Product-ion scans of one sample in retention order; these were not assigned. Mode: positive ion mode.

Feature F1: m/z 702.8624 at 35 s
(78.9764,3)
(90.9770,42)
(102.9467,3)
(158.9639,53)
(169.9866,7)
(226.9289,5)
(226.9512,100)
(226.9725,6)
(316.9818,4)
(362.9264,16)
(380.2128,4)
(430.9143,4)
(479.6619,4)
(537.0950,4)

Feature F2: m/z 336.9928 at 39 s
(75.0448,1)
(93.0549,2)
(99.0443,3)
(102.9526,1)
(104.9682,5)
(117.0547,2)
(122.9785,3)
(138.9733,2)
(154.0531,3)
(164.9889,6)
(166.0532,1)
(184.0638,4)
(221.0151,2)
(239.0255,30)
(257.0361,100)
(277.0893,3)
(336.9925,10)

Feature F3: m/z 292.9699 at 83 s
(90.9772,5)
(195.0028,20)
(213.0132,100)
(232.9292,3)
(292.9704,10)

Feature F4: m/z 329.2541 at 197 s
(118.0864,100)
(152.1432,5)
(170.1537,28)
(212.1754,67)
(329.2548,3)

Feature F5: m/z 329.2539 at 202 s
(118.0863,100)
(152.1431,6)
(170.1536,27)
(212.1754,59)
(329.2538,2)

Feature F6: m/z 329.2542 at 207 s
(118.0864,100)
(152.1428,4)
(170.1537,24)
(212.1756,57)
(329.2560,3)

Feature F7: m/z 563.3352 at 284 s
(116.9248,5)
(172.0282,13)
(190.0384,6)
(196.0137,4)
(196.0275,19)
(200.0235,5)
(212.0239,6)
(214.0383,100)
(232.0484,23)
(237.0551,7)
(242.0339,10)
(309.0840,4)
(341.8902,5)
(416.2505,7)
(458.2567,58)
(489.2924,4)

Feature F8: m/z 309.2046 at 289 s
(79.0546,30)
(81.0339,28)
(81.0705,31)
(93.0702,51)
(95.0495,53)
(95.0861,18)
(97.0650,30)
(105.0704,19)
(107.0861,21)
(113.0604,21)
(119.0862,17)
(133.1018,18)
(139.0751,56)
(141.0545,100)
(151.1115,30)
(185.0818,24)
(263.2006,46)
(309.2029,77)

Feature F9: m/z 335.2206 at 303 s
(79.0547,24)
(81.0339,22)
(81.0703,26)
(91.0546,25)
(93.0703,30)
(95.0495,30)
(95.0859,19)
(105.0702,32)
(107.0859,17)
(119.0855,16)
(121.0648,100)
(133.1012,23)
(135.1167,15)
(149.0597,37)
(151.1116,37)
(175.1480,38)
(317.2105,26)
(335.2189,52)

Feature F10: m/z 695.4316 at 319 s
(225.0728,6)
(291.1214,6)
(309.1303,25)
(311.2208,11)
(389.1913,25)
(407.2033,100)
(407.2531,8)
(425.2141,7)
(464.4832,6)
(695.4335,82)

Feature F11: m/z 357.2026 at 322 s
(90.9769,20)
(204.0044,2)
(220.9342,24)
(275.1270,2)
(288.9208,7)
(296.2960,3)
(326.2602,2)
(328.3449,2)
(339.1917,9)
(357.2017,100)

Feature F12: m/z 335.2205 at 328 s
(81.0704,26)
(91.0547,18)
(93.0700,25)
(105.0703,20)
(109.0649,27)
(111.0443,28)
(117.0702,13)
(119.0858,20)
(121.0650,16)
(135.0803,14)
(135.1169,15)
(137.0595,37)
(147.0802,44)
(163.0750,31)
(165.0905,30)
(299.2004,13)
(317.2119,23)
(335.2188,100)

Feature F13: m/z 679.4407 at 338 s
(267.1198,35)
(321.1511,5)
(321.2025,5)
(331.1886,12)
(335.2209,16)
(349.1985,42)
(367.2083,100)
(385.2197,9)
(436.4652,4)
(541.8389,5)
(587.3702,5)
(608.2029,5)
(679.4390,67)

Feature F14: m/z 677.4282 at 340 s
(118.9578,9)
(204.0575,11)
(207.0629,15)
(211.1900,14)
(264.2018,10)
(281.8141,11)
(291.1197,47)
(371.1853,13)
(389.1924,100)
(407.2045,36)
(416.6924,12)
(515.3163,47)
(521.3480,20)

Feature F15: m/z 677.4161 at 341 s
(103.9575,12)
(291.1196,38)
(371.1827,19)
(389.1939,100)
(407.2036,44)
(515.3204,52)

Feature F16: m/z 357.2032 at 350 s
(90.9770,39)
(115.0971,3)
(173.9646,3)
(195.9978,3)
(220.9342,46)
(288.9221,11)
(311.1958,16)
(339.1633,8)
(343.1060,3)
(357.2030,100)

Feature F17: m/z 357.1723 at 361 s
(88.9979,5)
(90.9770,16)
(98.9758,2)
(110.9752,2)
(118.9717,13)
(128.9856,1)
(190.9997,1)
(191.0676,29)
(201.1246,1)
(207.0334,2)
(209.0488,4)
(220.9343,18)
(247.0643,3)
(249.0793,2)
(288.9221,6)
(311.1960,2)
(339.1625,100)
(354.3963,2)

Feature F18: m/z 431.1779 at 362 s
(78.9292,2)
(90.9771,16)
(118.8411,2)
(158.9639,12)
(213.0500,2)
(226.9510,9)
(306.9451,2)
(345.1802,7)
(363.1902,100)

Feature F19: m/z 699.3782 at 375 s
(179.0373,12)
(183.0329,8)
(197.0484,26)
(207.0328,19)
(213.0432,18)
(221.0482,10)
(223.0273,8)
(225.0419,29)
(239.0578,10)
(259.0635,11)
(271.0654,15)
(289.0745,100)
(305.1786,8)
(307.0846,14)
(369.1392,16)
(387.1481,46)
(405.1585,14)
(681.3640,18)

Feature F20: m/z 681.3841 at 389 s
(79.0548,42)
(81.0704,49)
(87.0445,40)
(91.0546,51)
(93.0702,44)
(95.0859,54)
(105.0701,45)
(117.0700,34)
(119.0856,54)
(121.0649,51)
(123.0804,32)
(129.0699,35)
(145.1011,33)
(155.0853,39)
(169.1010,49)
(187.1116,47)
(215.1061,39)
(681.3935,100)

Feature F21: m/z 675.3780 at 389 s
(179.0379,12)
(197.0488,15)
(207.0327,22)
(213.0440,13)
(221.0484,17)
(223.0267,11)
(225.0428,38)
(239.0592,15)
(247.0644,14)
(271.0646,22)
(289.0743,100)
(307.0850,25)
(369.1367,20)
(387.1476,47)
(389.1617,10)
(405.1603,12)
(657.3662,27)
(675.3829,12)

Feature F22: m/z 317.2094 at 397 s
(81.0705,10)
(87.0445,8)
(91.0548,7)
(94.8825,6)
(95.0493,7)
(99.0807,6)
(105.0704,6)
(117.0703,12)
(131.0859,12)
(143.0853,10)
(151.1122,7)
(157.1014,7)
(173.0960,7)
(173.1337,6)
(203.1069,13)
(299.2003,7)
(309.9287,7)
(317.2086,100)

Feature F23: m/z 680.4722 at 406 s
(79.0548,78)
(81.0704,100)
(91.0546,94)
(93.0703,94)
(95.0859,91)
(105.0701,82)
(117.0700,60)
(119.0856,79)
(121.0649,81)
(121.1012,82)
(123.0805,65)
(131.0855,80)
(143.0854,60)
(145.1010,77)
(155.0853,60)
(169.1009,84)
(187.1115,72)
(215.1064,65)

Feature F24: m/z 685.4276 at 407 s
(81.0704,2)
(123.0421,2)
(205.0834,2)
(205.1193,2)
(207.0639,2)
(223.8374,1)
(233.1166,2)
(273.1095,9)
(287.1974,4)
(291.1209,2)
(319.2249,4)
(371.1824,16)
(373.1989,3)
(389.1929,71)
(554.1373,2)
(587.3545,2)
(641.4377,4)
(685.4278,100)

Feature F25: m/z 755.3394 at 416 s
(86.0969,100)
(99.9507,7)
(180.1023,21)
(198.1132,11)
(214.1443,11)
(309.9529,11)
(311.1987,11)
(409.1239,7)
(453.7924,7)

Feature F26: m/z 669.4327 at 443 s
(125.0638,6)
(168.0371,6)
(173.8169,5)
(187.1704,5)
(245.2428,5)
(259.1299,14)
(287.1241,5)
(324.3134,5)
(335.2186,29)
(341.2863,5)
(343.8018,6)
(357.2027,100)
(375.2130,12)
(558.9684,6)
(651.4131,5)
(669.4326,61)

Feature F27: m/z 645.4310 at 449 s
(232.8077,3)
(240.2076,3)
(257.1118,9)
(287.1953,100)
(315.1901,9)
(333.2008,71)
(333.2395,5)
(357.2014,26)
(359.2138,4)
(461.6540,3)
(531.3803,3)
(623.7158,3)
(627.4166,10)
(629.4831,3)
(645.4312,68)

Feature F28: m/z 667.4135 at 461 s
(90.9619,3)
(99.9067,4)
(281.1118,8)
(287.1952,100)
(315.1913,10)
(329.7798,4)
(333.2008,60)
(379.1858,22)
(397.1964,6)
(649.4020,17)
(667.4157,79)

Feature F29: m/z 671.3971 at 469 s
(126.8637,1)
(152.0584,2)
(257.1146,2)
(313.2113,27)
(341.2047,2)
(347.1953,100)
(357.2018,5)
(359.2161,18)
(398.0787,2)
(523.3421,2)
(653.4340,2)

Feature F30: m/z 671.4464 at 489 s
(237.2470,6)
(255.0121,5)
(283.1271,7)
(287.1954,100)
(287.2250,9)
(309.9720,6)
(315.1921,17)
(333.2017,63)
(360.0851,5)
(383.2172,12)
(653.4332,8)
(671.4482,76)

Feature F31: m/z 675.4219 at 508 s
(92.0051,4)
(337.2335,11)
(349.2108,100)
(351.2034,4)
(361.2338,36)
(375.1100,4)
(420.8129,4)

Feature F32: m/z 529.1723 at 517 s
(90.9772,12)
(100.8972,5)
(279.8320,5)
(282.3490,5)
(305.2271,5)
(325.2109,100)
(383.2982,6)
(393.1976,12)
(460.4883,6)

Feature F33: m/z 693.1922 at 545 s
(90.9773,5)
(158.9655,4)
(405.2057,10)
(419.2220,7)
(420.2307,15)
(421.2384,58)
(433.2332,7)
(434.2451,7)
(435.2543,15)
(449.2711,25)
(479.2430,28)
(493.2594,89)
(507.2745,17)
(547.1400,4)
(551.2679,6)
(566.2888,77)
(620.1617,6)
(693.1916,100)

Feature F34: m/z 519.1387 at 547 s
(91.0578,10)
(149.0448,43)
(167.0554,29)
(193.8661,2)
(221.0840,8)
(223.0648,2)
(225.0435,6)
(239.0943,6)
(265.0201,4)
(266.9996,3)
(281.0506,36)
(283.0301,15)
(299.0612,100)
(344.9763,19)
(350.0279,2)
(359.0294,6)
(415.0363,9)

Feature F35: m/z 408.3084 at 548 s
(81.0190,92)
(94.0268,39)
(136.0737,10)
(150.0890,15)
(158.8912,7)
(160.2104,6)
(164.1050,18)
(178.1204,19)
(192.1356,12)
(206.1518,10)
(221.1759,26)
(236.1614,7)
(248.1628,13)
(250.1775,100)
(266.1728,16)
(356.2279,6)

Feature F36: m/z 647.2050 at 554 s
(405.2058,3)
(420.2303,5)
(421.2379,22)
(433.2359,3)
(435.2531,4)
(449.2687,13)
(479.2437,6)
(487.1375,3)
(493.2598,30)
(501.1472,5)
(507.2776,6)
(566.2885,42)
(568.2934,3)
(574.1752,8)
(647.2048,100)

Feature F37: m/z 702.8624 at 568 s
(77.0938,2)
(90.9771,54)
(149.0605,2)
(158.9639,77)
(172.1224,3)
(223.0143,3)
(226.9512,100)
(267.2251,2)
(287.2300,3)
(294.9376,3)
(309.9600,3)
(309.9916,3)
(362.9244,17)
(397.4642,3)
(443.4695,3)
(641.9199,3)

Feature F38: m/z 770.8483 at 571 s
(90.9770,58)
(158.9639,66)
(226.9510,100)
(362.9259,11)
(430.9153,4)

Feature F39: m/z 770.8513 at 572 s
(77.9932,3)
(82.9489,3)
(90.9770,54)
(96.0637,3)
(158.9638,62)
(189.8358,3)
(221.8369,3)
(226.9512,100)
(362.9251,15)
(430.9127,6)
(767.3503,3)

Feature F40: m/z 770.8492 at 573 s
(90.9771,50)
(158.9640,65)
(226.9288,6)
(226.9512,100)
(309.9892,4)
(316.9957,3)
(361.1639,3)
(362.9253,14)
(430.9157,4)

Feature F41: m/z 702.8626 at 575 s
(83.9350,1)
(90.9770,57)
(97.9503,1)
(158.9638,71)
(207.8642,1)
(226.9511,100)
(294.9405,4)
(309.9855,2)
(362.9251,14)
(430.9156,3)
(689.8626,1)
(692.8476,1)

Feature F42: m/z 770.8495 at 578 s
(90.9771,59)
(158.9639,67)
(226.9511,100)
(351.1628,2)
(362.9270,12)
(530.1741,3)

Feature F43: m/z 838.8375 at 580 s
(90.9771,42)
(103.9424,2)
(158.9639,55)
(161.1991,2)
(167.8208,2)
(226.9512,100)
(294.9388,2)
(362.9259,14)
(430.9132,9)
(431.2896,2)
(608.2349,2)

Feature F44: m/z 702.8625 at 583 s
(90.9771,60)
(158.9639,68)
(226.9512,100)
(294.9388,4)
(309.9686,1)
(309.9982,1)
(362.9256,13)
(656.0153,1)

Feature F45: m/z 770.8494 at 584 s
(90.9771,56)
(117.8808,2)
(158.9639,71)
(226.9512,100)
(294.9404,3)
(310.0003,2)
(350.8120,2)
(360.9414,2)
(362.9259,13)
(410.4367,2)
(430.9150,4)
(604.1169,2)

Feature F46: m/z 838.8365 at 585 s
(90.9771,47)
(158.9640,64)
(226.9512,100)
(294.9396,5)
(304.9624,2)
(309.9571,2)
(317.9435,2)
(362.9263,17)
(430.9130,12)
(772.1625,3)

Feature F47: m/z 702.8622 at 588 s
(90.9771,48)
(158.9640,62)
(226.9512,100)
(294.9388,3)
(362.9261,13)
(430.9134,2)

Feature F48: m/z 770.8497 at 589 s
(90.9771,47)
(158.9641,62)
(226.2289,1)
(226.9513,100)
(294.9389,2)
(362.9263,14)
(430.9136,4)
(521.1443,2)

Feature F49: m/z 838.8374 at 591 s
(90.9771,45)
(93.9318,2)
(94.9301,2)
(158.9639,63)
(201.9957,2)
(226.9513,100)
(362.9268,16)
(430.9138,10)
(536.5751,2)

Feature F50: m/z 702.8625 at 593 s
(90.9771,55)
(158.9639,70)
(226.9512,100)
(294.9385,3)
(362.9255,13)
(430.9130,3)

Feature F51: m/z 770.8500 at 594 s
(90.9771,51)
(158.9639,66)
(205.7688,2)
(217.1120,1)
(226.9512,100)
(280.3156,2)
(283.0056,1)
(294.9387,2)
(351.1566,2)
(362.9255,15)
(430.9135,8)

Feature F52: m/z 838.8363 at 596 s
(76.9193,2)
(90.9771,49)
(158.9639,63)
(226.9513,100)
(294.9398,3)
(362.9245,15)
(430.9125,9)
(511.5613,2)
(640.4298,2)

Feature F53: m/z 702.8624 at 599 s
(90.9771,54)
(158.9639,64)
(226.9512,100)
(294.9386,3)
(362.9256,13)
(430.9150,2)

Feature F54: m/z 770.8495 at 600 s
(77.9538,1)
(85.1133,1)
(90.9771,55)
(158.9640,62)
(189.8161,1)
(226.9513,100)
(294.9386,2)
(362.9258,12)
(430.9131,5)

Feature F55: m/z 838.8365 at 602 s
(80.8858,2)
(90.9771,49)
(103.1374,2)
(124.1544,2)
(158.9639,71)
(226.9288,5)
(226.9512,100)
(264.0104,2)
(346.0971,3)
(362.9259,20)
(430.9144,11)
(442.1767,2)
(626.5951,2)
(777.2858,2)

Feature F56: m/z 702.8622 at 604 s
(90.9771,57)
(158.9640,66)
(226.9512,100)
(294.9389,3)
(362.9257,14)
(430.9129,3)

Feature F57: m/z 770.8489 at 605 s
(90.9771,62)
(158.9640,69)
(168.9356,1)
(226.9511,100)
(294.9388,2)
(313.7485,1)
(362.9260,14)
(430.9119,7)

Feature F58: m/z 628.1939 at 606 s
(91.0578,13)
(149.0448,13)
(167.0553,5)
(223.0634,49)
(225.0426,29)
(227.0217,9)
(266.9984,3)
(268.9781,17)
(281.0507,12)
(285.0092,61)
(297.0824,4)
(299.0612,33)
(324.9866,3)
(341.0171,6)
(355.0694,100)
(359.0282,15)
(371.1008,20)
(429.0883,7)

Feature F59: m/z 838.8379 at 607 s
(85.8901,2)
(90.9771,50)
(138.0203,2)
(158.9640,67)
(226.9512,100)
(294.9369,3)
(362.9249,18)
(430.9129,8)
(595.9691,2)

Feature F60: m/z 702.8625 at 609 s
(90.9771,54)
(158.9640,64)
(226.9513,100)
(294.9387,2)
(362.9258,12)
(430.9131,2)

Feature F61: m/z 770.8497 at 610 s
(90.9771,52)
(158.9639,64)
(226.9512,100)
(294.9385,2)
(306.1756,1)
(362.9256,13)
(428.4576,1)
(430.9152,5)
(433.2823,2)

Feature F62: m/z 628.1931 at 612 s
(91.0578,24)
(149.0451,11)
(167.0555,10)
(223.0634,48)
(225.0423,33)
(227.0224,9)
(266.9995,5)
(268.9781,17)
(281.0496,13)
(285.0096,53)
(297.0825,5)
(299.0616,30)
(324.9872,5)
(341.0170,4)
(355.0691,100)
(359.0276,17)
(371.1005,21)
(429.0892,6)

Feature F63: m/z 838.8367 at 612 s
(90.9771,49)
(158.9639,69)
(226.9513,100)
(294.9399,3)
(362.9253,15)
(399.1637,2)
(416.7664,2)
(430.9148,7)
(698.2740,2)

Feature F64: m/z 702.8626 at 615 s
(90.9771,53)
(158.9639,64)
(226.9513,100)
(294.9388,3)
(362.9255,13)
(430.9125,2)

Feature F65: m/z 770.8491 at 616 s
(75.0125,1)
(76.0849,1)
(90.9771,54)
(91.9460,2)
(158.9640,66)
(171.1589,1)
(222.0754,2)
(226.9512,100)
(294.9385,2)
(303.8664,2)
(362.9249,14)
(430.9143,5)
(506.5152,2)
(527.4381,1)
(659.8209,2)
(687.2419,2)

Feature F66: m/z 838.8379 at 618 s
(90.9771,48)
(158.9641,64)
(193.8662,2)
(203.7749,2)
(226.9514,100)
(294.9387,3)
(362.9258,20)
(430.9146,7)
(598.2393,2)
(716.4364,2)
(807.7798,2)

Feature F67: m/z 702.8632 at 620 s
(90.9771,53)
(158.9640,69)
(226.9512,100)
(294.9387,3)
(362.9259,15)
(430.9137,3)

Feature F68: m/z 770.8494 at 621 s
(90.9771,55)
(109.1402,1)
(110.0905,1)
(158.9640,64)
(226.9513,100)
(241.8663,1)
(294.9381,2)
(362.9255,14)
(430.9125,5)
(639.3739,1)
(750.1423,2)

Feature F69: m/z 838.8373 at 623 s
(90.9771,52)
(152.1649,2)
(158.9639,67)
(226.9512,100)
(294.9390,5)
(362.9254,19)
(379.2165,2)
(392.0678,3)
(430.9128,8)
(577.5343,3)

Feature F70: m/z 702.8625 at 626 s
(90.9771,54)
(158.9639,64)
(226.9512,100)
(294.9391,3)
(362.9260,12)
(430.9127,2)

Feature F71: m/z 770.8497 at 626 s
(88.9926,1)
(90.9771,53)
(95.0371,1)
(101.0042,2)
(158.9639,72)
(161.8689,2)
(226.9512,100)
(294.9384,2)
(362.9257,11)
(430.9130,5)
(684.8386,2)
(694.5789,2)
(746.1036,2)

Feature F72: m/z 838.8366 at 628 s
(90.9771,52)
(146.9277,2)
(158.9639,69)
(226.9513,100)
(294.9413,4)
(349.2974,2)
(362.9261,19)
(430.9138,9)
(646.4186,2)
(749.2508,3)

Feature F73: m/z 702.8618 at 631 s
(90.9771,53)
(158.9640,64)
(226.9513,100)
(294.9386,2)
(362.9260,14)
(430.9115,2)
(647.2371,1)

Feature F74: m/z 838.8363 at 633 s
(84.1018,2)
(84.9654,2)
(90.9771,55)
(100.9048,2)
(146.8316,2)
(158.9639,76)
(175.9504,2)
(226.9286,5)
(226.9513,100)
(294.9387,4)
(362.9254,17)
(430.9118,8)
(450.3033,2)
(567.1907,3)
(596.4975,3)
(644.1468,3)
(781.5561,3)

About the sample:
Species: Stachytarpheta cayennensis
Instrument: Q Exactive
This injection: extract: methanol-water (4:1); material: plant; latitude and longitude as deposited: 21.64 N, 158.07 W; method: C18 reverse phase, positive mode, Q Exactive
Dataset: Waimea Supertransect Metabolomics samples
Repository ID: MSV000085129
